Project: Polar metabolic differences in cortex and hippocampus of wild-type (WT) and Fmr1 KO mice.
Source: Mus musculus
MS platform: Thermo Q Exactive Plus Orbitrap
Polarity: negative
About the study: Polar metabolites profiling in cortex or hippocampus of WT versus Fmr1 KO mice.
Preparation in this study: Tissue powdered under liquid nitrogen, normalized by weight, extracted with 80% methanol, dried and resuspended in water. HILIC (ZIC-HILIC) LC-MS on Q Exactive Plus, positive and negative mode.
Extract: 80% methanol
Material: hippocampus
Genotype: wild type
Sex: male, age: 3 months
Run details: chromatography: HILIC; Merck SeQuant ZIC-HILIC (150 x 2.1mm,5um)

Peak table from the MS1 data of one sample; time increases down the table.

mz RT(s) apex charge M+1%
315.958 601 4.8e4 - -
708.022 601 4.8e4 - -
336.886 601 4.2e4 - -
299.002 601 4.0e4 - -
196.894 601 3.7e4 - -
238.906 601 3.3e4 - -
225.984 601 3.2e4 - -
314.880 602 2.3e5 - -
323.029 602 2.1e5 1 13
296.869 602 1.5e5 - -
329.021 602 7.2e4 - -
357.070 602 6.1e4 - -
238.899 602 5.3e4 - -
661.074 602 3.2e4 - -
356.999 603 3.1e5 1 9
299.015 603 2.3e5 1 11
96.008 603 2.2e5 - -
234.913 603 1.8e5 - -
279.566 603 1.7e5 2 34
159.029 603 1.3e5 - -
237.902 603 1.0e5 - -
417.021 603 9.9e4 - -
205.052 603 9.2e4 - -
256.910 603 7.6e4 - -
156.935 603 7.5e4 - -
162.957 603 6.8e4 - -
308.978 603 6.7e4 - -
421.104 603 3.8e4 - -
250.145 603 3.7e4 - -
164.115 603 3.4e4 - -
494.000 603 3.4e4 - -
593.124 603 7.9e4 - -
377.013 603 4.5e4 - -
201.037 604 2.0e5 - -
99.007 604 1.7e5 - -
300.979 604 1.3e5 - -
297.153 604 1.3e5 - -
317.099 604 1.3e5 1 20
208.017 604 7.5e4 - -
320.047 604 7.4e4 - -
175.946 604 7.3e4 - -
540.994 604 7.0e4 - -
211.001 604 6.8e4 - -
685.007 604 6.2e4 - -
312.464 604 6.0e4 - -
96.978 604 4.7e4 - -
83.012 604 4.5e4 - -
246.968 604 4.3e4 - -
342.929 604 4.1e4 - -
298.046 604 3.6e4 - -
330.050 604 3.3e4 - -
285.019 604 3.2e5 1 6
359.120 604 2.4e5 1 16
565.094 604 1.3e5 - -
252.924 604 1.2e5 - -
284.023 604 9.2e4 - -
328.937 604 7.4e4 - -
283.030 604 7.4e4 - -
643.026 604 4.7e4 - -
397.068 604 3.8e4 - -
326.992 604 3.5e4 - -
367.105 606 2.7e5 1 14
282.020 606 2.6e5 - -
503.092 606 2.2e5 - -
181.059 606 2.2e5 - -
272.000 606 2.0e5 - -
325.520 606 2.0e5 2 23
179.062 606 1.1e5 - -
362.996 606 1.0e5 - -
397.079 606 9.5e4 - -
113.023 606 8.5e4 - -
354.984 606 8.4e4 - -
137.033 606 7.9e4 - -
91.027 606 5.7e4 - -
482.102 606 5.5e4 - -
290.948 606 5.4e4 - -
143.034 606 5.0e4 - -
236.988 606 5.0e4 - -
201.113 606 4.9e4 - -
256.917 606 4.6e4 - -
221.012 606 4.4e4 - -
323.068 606 4.0e4 - -
312.891 606 3.6e4 - -
303.137 606 3.3e4 - -
173.117 606 3.3e4 - -
390.955 606 6.1e4 - -
480.972 606 3.9e4 - -
609.087 606 3.4e4 - -
189.051 607 2.2e5 - -
278.036 607 1.1e5 - -
282.963 607 9.9e4 - -
132.056 607 9.8e4 - -
323.079 607 9.0e4 - -
366.109 607 7.9e4 - -
111.019 607 7.3e4 - -
309.506 607 6.3e4 - -
91.028 607 5.5e4 - -
105.045 607 4.2e4 - -
110.035 607 3.4e4 - -
303.252 607 3.4e4 - -
421.066 607 3.3e4 - -
394.067 607 2.7e5 - -
533.103 607 8.2e4 - -
620.021 607 5.9e4 - -
465.150 607 4.3e4 - -
461.027 608 3.0e5 - -
349.054 608 1.1e5 - -
225.061 608 1.1e5 - -
372.038 608 9.3e4 - -
182.045 608 8.3e4 - -
78.955 608 5.9e4 - -
96.972 608 5.7e4 - -
623.134 608 5.4e4 - -
381.061 608 3.3e4 - -
226.035 609 1.7e5 - -
444.091 609 1.0e5 - -
345.039 609 7.9e4 - -
282.522 609 4.6e4 - -
504.096 609 4.4e4 - -
406.183 609 3.7e4 - -
423.022 609 3.6e4 - -
373.035 610 2.4e5 1 13
460.028 610 1.9e5 - -
742.069 610 1.4e5 - -
131.034 610 1.1e5 - -
587.030 610 8.1e4 - -
416.966 610 7.5e4 - -
75.771 610 6.2e4 - -
314.019 610 5.3e4 - -
233.191 610 4.3e4 - -
453.020 610 4.0e4 - -
384.997 610 3.3e4 - -
536.069 610 1.7e5 1 23
425.006 610 1.3e5 - -
440.028 610 8.1e4 - -
576.091 610 6.2e4 - -
462.030 610 5.3e4 - -
668.148 610 5.0e4 - -
235.013 610 4.8e4 - -
75.007 611 2.1e5 - -
152.985 611 1.8e5 - -
262.963 611 1.5e5 - -
306.908 611 1.3e5 - -
400.993 611 1.1e5 1 18
241.083 611 9.8e4 - -
129.037 611 9.4e4 - -
519.994 611 5.5e4 - -
303.112 611 4.6e4 - -
288.080 611 4.1e4 - -
155.107 611 4.0e4 - -
362.027 612 6.8e4 - -
475.086 612 5.9e4 - -
422.087 612 3.1e4 - -
629.275 613 1.8e5 - -
289.115 613 8.1e4 - -
306.091 613 6.6e4 - -
147.048 613 4.6e4 - -
303.141 613 4.3e4 - -
726.112 613 4.1e4 - -
482.010 613 1.4e5 - -
481.050 613 1.0e5 - -
601.244 613 7.1e4 - -
494.128 613 3.4e4 - -
502.984 613 3.3e4 - -
130.032 614 2.1e5 - -
155.045 614 8.5e4 - -
154.974 614 5.3e4 - -
203.103 614 4.2e4 - -
123.055 614 4.1e4 - -
342.929 614 3.9e4 - -
138.018 614 3.8e4 - -
129.042 614 3.6e4 - -
467.044 614 3.3e4 - -
747.092 614 3.1e4 - -
579.987 614 6.1e4 - -
88.039 616 3.5e5 - -
393.008 616 2.3e5 1 16
123.044 616 1.7e5 - -
259.094 616 3.6e4 - -
186.114 616 3.2e4 - -
615.260 616 1.9e5 - -
608.178 616 1.3e5 - -
511.105 616 4.2e4 - -
570.242 616 3.7e4 - -
399.997 616 3.4e4 - -
666.142 617 2.1e5 - -
112.050 617 1.9e5 - -
182.996 617 1.8e5 - -
725.110 617 1.8e5 - -
384.033 617 1.5e5 - -
282.084 617 1.5e5 - -
151.539 617 5.9e4 - -
195.991 617 5.8e4 - -
150.041 617 4.3e4 - -
181.023 617 3.2e4 - -
622.081 618 1.5e5 - -
380.015 618 1.3e5 - -
200.056 618 1.1e5 - -
356.722 618 3.4e4 - -
643.291 619 9.2e4 - -
